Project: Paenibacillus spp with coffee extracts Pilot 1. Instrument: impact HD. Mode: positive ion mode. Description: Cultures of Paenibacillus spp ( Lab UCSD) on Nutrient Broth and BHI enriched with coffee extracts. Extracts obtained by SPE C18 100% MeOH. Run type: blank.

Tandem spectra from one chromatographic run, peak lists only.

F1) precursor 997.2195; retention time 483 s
541.1182 <10000>; 929.2307 <7070>; 930.2313 <5645>; 931.2307 <5156>; 542.1196 <4622>;
433.0699 <4548>; 543.1158 <3252>; 932.2305 <2812>; 467.0981 <2649>; 615.1378 <2152>;
434.0710 <1873>; 507.0896 <1573>; 616.1379 <1261>; 468.1002 <1122>; 933.2299 <1086>;
544.1167 <1085>; 435.0687 <980>; 469.0953 <786>

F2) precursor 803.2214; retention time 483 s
803.2229 <10000>; 783.8762 <4902>; 783.5374 <4697>; 784.2087 <3577>; 801.0528 <2318>;
800.8009 <2174>; 784.5463 <1849>; 801.2985 <1531>; 800.5496 <1528>; 801.5496 <1011>;
739.0131 <881>; 784.8759 <874>; 786.2948 <874>; 738.7570 <858>; 786.5378 <850>;
753.5128 <623>; 764.5262 <614>; 739.2631 <564>

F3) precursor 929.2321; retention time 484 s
929.2307 <10000>; 355.0612 <2429>; 357.0589 <1451>; 356.0609 <1414>; 359.0216 <922>;
299.0504 <860>; 371.0902 <836>; 430.0833 <631>; 429.0824 <599>; 431.0815 <592>;
361.0176 <591>; 360.0189 <569>; 373.0877 <520>; 223.0471 <511>; 284.9974 <501>;
300.0517 <445>; 372.0958 <439>; 358.0598 <403>

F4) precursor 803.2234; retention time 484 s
803.2207 <10000>; 783.8750 <5464>; 783.5387 <4294>; 784.2086 <3035>; 801.0479 <1895>;
800.7994 <1740>; 801.3062 <1655>; 784.5441 <1538>; 801.5507 <1255>; 800.5504 <1061>;
786.5379 <930>; 786.2895 <899>; 739.0052 <849>; 738.7542 <639>; 784.8742 <565>;
786.0330 <501>; 786.7969 <486>; 739.2576 <475>

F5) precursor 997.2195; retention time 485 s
541.1191 <10000>; 929.2296 <6489>; 930.2308 <5439>; 931.2299 <5269>; 542.1201 <5142>;
433.0698 <4084>; 543.1183 <2974>; 932.2306 <2676>; 467.0977 <2507>; 615.1388 <2163>;
434.0714 <1594>; 507.0911 <1439>; 616.1403 <1116>; 933.2289 <1086>; 544.1182 <1048>;
468.0979 <991>; 617.1370 <984>; 435.0707 <787>

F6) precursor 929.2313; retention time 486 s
929.2302 <10000>; 355.0615 <1439>; 357.0633 <889>; 356.0636 <814>; 359.0208 <746>;
299.0521 <607>; 371.0923 <433>; 360.0229 <420>; 429.0833 <373>; 223.0493 <371>;
430.0854 <351>; 373.0882 <294>; 284.9947 <291>; 361.0161 <289>; 431.0825 <262>;
783.8782 <246>; 372.0934 <245>; 225.0262 <242>

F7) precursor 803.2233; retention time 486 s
803.2227 <10000>; 783.8759 <4329>; 783.5408 <2922>; 800.8000 <2595>; 784.2097 <2258>;
801.0507 <1996>; 800.5436 <1575>; 801.3044 <1484>; 784.5410 <1121>; 786.5415 <792>;
784.8785 <594>; 786.2837 <546>; 801.5518 <536>; 753.2685 <512>; 739.0069 <499>;
764.2724 <495>; 739.2623 <449>; 786.7867 <432>

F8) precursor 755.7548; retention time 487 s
753.5194 <10000>; 753.2671 <9321>; 753.0164 <5801>; 738.7578 <5576>; 739.0085 <5054>;
753.7713 <4883>; 738.5082 <4551>; 739.2573 <3267>; 754.0215 <2334>; 739.5081 <1484>;
685.4344 <1282>; 686.4406 <766>; 752.7624 <670>; 739.7630 <663>; 724.2462 <432>;
753.9055 <431>; 724.5023 <321>

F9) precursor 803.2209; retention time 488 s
803.2216 <10000>; 783.8757 <3772>; 783.5388 <3613>; 801.0508 <2384>; 800.7985 <1992>;
784.2058 <1987>; 801.3008 <1428>; 784.5419 <1306>; 800.5469 <1090>; 786.5405 <967>;
739.0065 <773>; 786.2874 <773>; 801.5482 <735>; 738.7618 <696>; 786.7930 <672>;
753.2692 <573>; 753.5163 <467>; 786.0380 <425>

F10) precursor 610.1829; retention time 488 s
355.0604 <10000>; 284.9973 <4382>; 239.0793 <4348>; 299.0502 <4153>; 356.0614 <3909>;
221.0667 <2212>; 357.0609 <2125>; 167.0335 <1877>; 418.9883 <1479>; 285.9967 <1438>;
281.0390 <1371>; 240.0806 <1356>; 149.0213 <1344>; 300.0519 <1315>; 266.9853 <1289>;
73.0138 <933>; 344.9645 <879>; 415.0305 <861>

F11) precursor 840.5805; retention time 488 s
840.5803 <10000>; 783.8730 <8036>; 784.2072 <6232>; 783.5413 <5407>; 784.5391 <2890>;
837.5740 <2815>; 837.2471 <2175>; 836.9127 <2025>; 837.3208 <1720>; 822.5636 <1506>;
822.8131 <1486>; 818.5709 <1438>; 801.0518 <1384>; 817.8976 <1336>; 800.8003 <1292>;
817.5676 <1213>; 837.9083 <1138>; 753.2685 <1074>

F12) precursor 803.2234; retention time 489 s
803.2213 <10000>; 783.8739 <3040>; 783.5400 <2698>; 800.7983 <2496>; 801.0489 <1757>;
800.5467 <1742>; 784.2056 <1707>; 801.2993 <1437>; 801.5500 <951>; 786.2866 <944>;
784.5426 <914>; 738.7585 <718>; 786.7906 <714>; 753.5233 <602>; 739.2603 <589>;
739.0147 <572>; 786.5435 <494>; 753.2643 <419>
